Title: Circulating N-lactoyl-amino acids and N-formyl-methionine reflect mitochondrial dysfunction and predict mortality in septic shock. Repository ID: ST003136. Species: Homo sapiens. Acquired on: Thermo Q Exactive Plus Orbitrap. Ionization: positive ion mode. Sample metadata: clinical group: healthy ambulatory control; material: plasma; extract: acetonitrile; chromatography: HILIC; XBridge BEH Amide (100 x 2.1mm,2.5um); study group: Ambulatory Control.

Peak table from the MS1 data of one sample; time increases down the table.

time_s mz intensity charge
232 206.118 3.4e5 1
232 355.113 3.3e5 -
232 266.139 3.3e5 1
232 100.112 3.1e5 -
232 302.196 3.1e5 1
232 337.142 2.6e5 1
232 338.087 2.3e5 -
232 99.055 1.7e5 -
232 274.119 1.6e5 -
232 299.139 1.6e5 1
232 577.149 1.5e5 -
232 408.180 1.2e5 -
232 537.154 1.2e5 -
232 251.075 1.0e5 -
232 180.087 7.4e4 -
232 221.092 7.1e4 -
232 269.138 6.9e4 -
232 312.155 5.9e4 -
232 239.106 5.6e4 -
232 364.142 5.0e4 -
232 212.092 5.0e4 -
232 290.105 4.8e4 -
233 137.046 8.5e5 -
233 252.160 7.3e5 1
233 257.226 4.5e5 -
233 114.091 4.1e5 -
233 360.069 3.9e5 -
233 82.945 3.8e5 -
233 298.115 3.4e5 -
233 96.922 2.8e5 -
233 179.037 2.3e5 -
233 75.055 2.2e5 -
233 134.060 2.0e5 -
233 166.072 2.0e5 -
233 125.071 2.0e5 -
233 89.035 1.7e5 -
233 300.057 1.6e5 -
233 196.865 1.5e5 -
233 591.164 1.4e5 -
233 269.088 1.3e5 -
